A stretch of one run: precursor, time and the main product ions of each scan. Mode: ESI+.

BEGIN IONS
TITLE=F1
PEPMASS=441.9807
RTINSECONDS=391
102.948 70
111.042 75
137.093 71
160.038 67
162.965 69
166.976 80
199.977 75
201.976 70
207.996 79
212.008 67
215.013 100
225.002 69
248.962 96
253.967 69
265.068 70
270.936 65
314.084 86
348.967 64
353.983 67
380.902 66
398.964 67
404.947 67
END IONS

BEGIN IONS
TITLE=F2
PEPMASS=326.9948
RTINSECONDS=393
126.968 30
147.978 24
150.003 25
151.985 25
155.014 31
160.994 75
162.998 35
164.980 35
168.006 25
191.007 29
203.992 44
204.979 27
230.985 85
234.021 41
239.988 100
240.988 39
248.993 27
263.142 25
266.978 38
266.999 25
303.986 27
326.990 40
END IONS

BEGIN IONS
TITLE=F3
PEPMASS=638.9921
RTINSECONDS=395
184.972 32
215.018 34
252.999 46
276.970 32
294.951 31
330.999 44
332.955 31
339.997 33
349.001 41
352.032 41
420.991 37
427.468 43
441.851 31
443.980 39
444.986 100
446.907 42
446.986 61
449.960 54
450.996 33
464.979 42
556.969 43
638.996 32
END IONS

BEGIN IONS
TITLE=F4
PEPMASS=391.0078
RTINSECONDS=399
123.030 33
143.994 32
154.049 32
155.973 32
156.070 34
174.991 56
177.001 32
180.963 31
196.985 30
198.036 79
208.059 37
212.008 53
215.015 100
215.971 36
220.038 36
233.065 29
234.954 38
239.983 39
300.959 59
326.994 77
336.006 63
384.981 31
END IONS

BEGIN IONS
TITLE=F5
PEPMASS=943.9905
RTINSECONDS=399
215.016 63
382.044 20
407.041 21
425.471 18
460.960 51
461.129 18
462.146 21
462.978 18
466.939 17
469.966 25
485.927 21
562.970 17
565.971 17
645.990 18
652.987 100
653.481 25
654.010 23
657.977 19
658.468 17
715.625 21
751.003 22
943.994 92
END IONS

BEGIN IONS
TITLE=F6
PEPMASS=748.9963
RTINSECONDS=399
166.067 53
215.016 100
304.968 48
363.976 59
383.083 50
386.998 48
409.014 46
410.028 45
431.465 51
433.985 57
434.333 43
453.961 46
455.509 48
469.956 43
531.484 47
543.978 80
553.515 46
554.016 62
562.121 46
653.001 68
658.989 46
711.969 49
END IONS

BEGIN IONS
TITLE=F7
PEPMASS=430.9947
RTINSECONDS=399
120.967 15
132.987 23
136.170 15
152.058 19
157.994 16
178.978 16
205.976 19
212.008 17
214.996 18
236.997 100
239.990 19
240.046 15
282.886 16
334.979 15
335.989 15
347.976 15
359.124 17
377.046 15
384.287 18
392.975 15
423.037 17
430.994 22
END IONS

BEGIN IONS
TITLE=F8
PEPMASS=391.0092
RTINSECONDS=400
126.970 19
130.089 20
155.976 23
162.995 19
168.994 22
172.993 21
174.019 22
182.989 20
198.039 48
198.974 20
215.015 100
216.986 19
217.062 19
218.983 20
239.984 20
241.042 19
241.836 19
268.968 25
317.051 20
320.003 21
326.993 67
335.999 32
END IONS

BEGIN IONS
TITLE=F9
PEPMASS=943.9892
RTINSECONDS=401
120.007 33
460.952 71
461.450 79
461.956 44
463.457 27
469.971 44
470.475 23
474.430 23
477.954 23
514.072 25
556.963 38
557.467 38
567.002 29
586.933 26
651.976 26
652.983 70
653.018 29
653.064 26
653.488 41
655.653 25
690.930 25
943.987 100
END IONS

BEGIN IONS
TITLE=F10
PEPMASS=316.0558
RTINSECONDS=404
75.911 49
122.964 41
136.969 35
143.004 38
145.055 40
164.023 41
164.916 37
173.992 39
174.990 46
180.993 45
188.032 37
196.998 41
197.063 43
206.997 49
212.011 63
220.040 100
222.989 61
224.995 40
229.044 55
230.985 75
294.927 40
294.989 38
END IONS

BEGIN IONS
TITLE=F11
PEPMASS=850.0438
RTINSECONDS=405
215.013 30
268.883 25
362.956 40
393.946 25
396.959 29
397.978 25
400.144 27
404.976 25
459.017 26
466.975 48
474.464 32
477.944 40
478.467 25
560.005 31
562.965 38
656.991 31
658.991 43
659.960 25
660.444 25
685.956 28
807.991 100
850.041 42
END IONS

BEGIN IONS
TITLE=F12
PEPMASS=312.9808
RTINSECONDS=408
108.975 30
124.996 34
126.060 28
142.038 28
157.016 27
157.070 31
167.019 30
188.030 29
189.000 28
205.023 28
215.028 31
222.983 38
248.989 55
250.985 27
266.974 69
271.958 31
276.085 100
276.130 28
276.905 42
294.098 41
294.917 57
295.915 47
END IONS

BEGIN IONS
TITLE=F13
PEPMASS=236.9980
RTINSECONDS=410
133.974 23
165.980 24
170.963 36
174.990 35
183.021 24
188.999 23
194.955 22
195.978 20
198.932 29
200.036 20
201.939 22
202.010 20
202.967 21
206.056 24
212.975 20
213.950 22
216.941 39
216.995 21
228.025 25
233.056 23
234.952 100
236.995 32
END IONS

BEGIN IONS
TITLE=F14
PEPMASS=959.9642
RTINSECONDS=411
211.019 7
212.080 6
215.022 6
231.105 5
236.992 7
393.102 5
486.589 4
608.527 5
725.662 5
753.883 7
763.789 5
772.200 5
807.379 4
820.896 6
827.898 7
863.876 4
880.965 5
921.071 5
922.019 5
955.983 4
957.995 7
959.963 100
END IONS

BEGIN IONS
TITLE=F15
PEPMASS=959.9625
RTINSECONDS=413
158.119 9
196.954 7
210.961 11
212.162 8
231.084 7
468.858 9
596.955 9
640.379 7
642.363 6
675.997 6
713.886 8
738.832 8
749.047 7
757.815 7
771.316 6
807.481 8
808.317 7
823.355 9
829.375 7
851.801 7
907.522 10
959.965 100
END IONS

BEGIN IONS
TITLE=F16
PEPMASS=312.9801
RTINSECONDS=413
45.075 19
156.971 20
188.025 20
203.971 18
212.924 18
213.912 18
216.015 18
225.987 23
232.201 21
237.029 19
238.959 24
248.986 18
263.878 19
266.976 32
267.963 29
273.880 18
276.102 28
276.907 44
287.957 20
294.099 26
294.919 100
298.903 31
END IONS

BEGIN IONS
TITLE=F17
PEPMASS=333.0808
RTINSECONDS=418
197.008 38
197.032 36
197.938 38
204.090 36
237.881 38
238.035 35
239.002 37
266.972 78
270.957 49
271.935 68
281.927 47
285.978 37
291.030 36
294.334 40
294.909 36
296.863 38
311.870 36
312.975 45
313.966 36
329.402 41
331.072 53
333.081 100
END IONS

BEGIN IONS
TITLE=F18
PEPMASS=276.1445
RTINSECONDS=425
124.992 19
134.942 41
152.953 28
159.018 15
162.949 30
180.947 26
193.041 14
193.948 16
198.953 36
214.899 14
215.915 17
216.940 23
227.903 16
230.932 30
232.927 21
234.007 14
234.953 100
236.962 14
248.938 32
252.965 32
257.967 33
276.143 18
END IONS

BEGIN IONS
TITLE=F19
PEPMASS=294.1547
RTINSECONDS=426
95.089 14
164.954 15
176.904 14
187.053 14
188.973 14
210.035 16
213.947 14
219.063 15
230.139 37
230.932 15
231.780 15
236.050 15
248.723 14
248.965 19
250.027 16
254.932 16
258.132 30
259.137 15
260.917 22
276.145 100
277.150 19
288.930 15
END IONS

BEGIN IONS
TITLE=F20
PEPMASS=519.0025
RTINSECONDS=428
180.060 76
287.768 71
305.028 76
305.848 71
343.800 71
357.885 82
416.903 79
424.499 100
425.434 95
429.831 81
432.838 90
435.926 92
436.263 76
437.893 73
446.916 69
447.349 77
451.363 77
471.883 90
493.657 71
498.479 74
501.906 84
507.502 94
END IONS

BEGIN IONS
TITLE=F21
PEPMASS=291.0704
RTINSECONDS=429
114.155 40
124.995 36
136.976 33
140.069 36
156.986 57
162.993 44
185.007 36
194.037 40
198.983 37
211.962 42
225.043 38
230.141 39
230.957 32
245.930 34
257.060 36
258.126 62
259.932 38
260.921 35
262.978 33
269.946 61
270.952 35
276.142 100
END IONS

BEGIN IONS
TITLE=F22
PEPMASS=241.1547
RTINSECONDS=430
111.047 23
134.941 24
138.054 21
148.041 21
152.952 36
152.994 24
153.039 25
165.054 30
172.973 21
175.004 22
176.956 21
178.037 29
182.967 21
187.033 24
192.962 22
193.023 23
195.942 24
195.970 23
198.994 22
203.923 30
221.924 22
241.156 100
END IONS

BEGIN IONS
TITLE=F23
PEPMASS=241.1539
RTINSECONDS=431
116.932 22
125.937 26
144.964 21
146.020 22
153.041 23
159.011 24
160.018 23
164.972 19
192.947 22
192.999 20
193.021 19
194.909 21
202.990 21
203.914 21
209.070 20
209.931 24
209.954 19
221.919 20
223.944 19
227.869 22
231.925 25
241.157 100
END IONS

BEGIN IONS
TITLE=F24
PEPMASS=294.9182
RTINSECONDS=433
114.969 28
136.068 26
162.970 31
186.115 29
191.015 30
205.950 26
210.993 27
212.916 28
214.917 26
215.977 29
230.138 100
231.138 34
231.898 28
258.063 29
258.130 62
259.914 29
261.924 27
262.886 29
270.890 26
276.034 26
276.143 99
285.916 30
END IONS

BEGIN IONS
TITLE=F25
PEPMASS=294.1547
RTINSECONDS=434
112.994 17
134.986 17
138.972 17
169.077 16
169.945 18
180.023 15
199.000 15
204.099 15
212.129 17
219.021 15
223.899 15
225.960 15
233.898 15
234.952 19
250.962 16
258.140 18
260.913 16
261.924 16
276.146 100
277.145 24
286.902 15
294.155 29
END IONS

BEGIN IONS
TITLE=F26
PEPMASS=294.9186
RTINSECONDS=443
133.000 19
148.989 22
157.031 19
158.924 32
169.997 19
188.052 23
211.010 20
211.111 21
222.921 27
225.055 19
244.106 23
248.940 23
249.150 23
258.133 26
259.990 19
266.944 21
269.050 20
269.946 20
276.145 100
277.149 33
278.146 29
279.157 20
END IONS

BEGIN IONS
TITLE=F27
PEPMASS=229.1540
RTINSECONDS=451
111.977 40
133.976 35
134.942 34
142.086 47
151.062 34
152.948 34
153.044 34
169.134 43
170.963 34
174.986 36
178.086 32
181.055 33
182.930 38
184.969 33
185.974 34
191.921 32
191.940 34
192.961 44
194.908 34
201.947 52
212.916 50
229.154 100
END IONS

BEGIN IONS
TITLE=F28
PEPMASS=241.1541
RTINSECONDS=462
109.029 17
136.017 18
138.077 22
152.110 17
156.989 17
162.935 20
174.920 17
180.953 17
182.038 21
188.954 21
193.948 17
204.888 17
205.979 17
207.137 19
208.057 18
217.007 21
218.925 21
218.951 17
228.969 20
232.929 20
239.113 24
241.156 100
END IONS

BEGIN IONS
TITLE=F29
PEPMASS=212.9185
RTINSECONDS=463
97.959 12
106.964 31
107.008 11
115.968 21
124.973 48
128.989 12
132.101 10
133.978 100
134.979 18
142.018 12
142.983 51
153.014 11
154.958 12
163.964 21
172.968 16
192.943 12
193.002 11
193.979 11
202.944 11
204.901 13
206.069 12
212.916 13
END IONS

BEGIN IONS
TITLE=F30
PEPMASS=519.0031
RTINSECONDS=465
132.065 34
167.066 37
291.067 39
306.893 35
308.850 39
357.878 36
382.243 39
395.001 32
410.960 35
424.893 36
437.423 35
461.852 34
464.305 36
474.847 43
482.912 37
485.880 32
489.904 37
498.496 34
498.992 36
500.473 35
507.510 100
508.010 33
END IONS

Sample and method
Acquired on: maXis
Dose: 10 mg per 100 uL
Run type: medium control
Material: plant feed
Dataset: Autism MIA mouse model 20140808
Keywords: proteomics
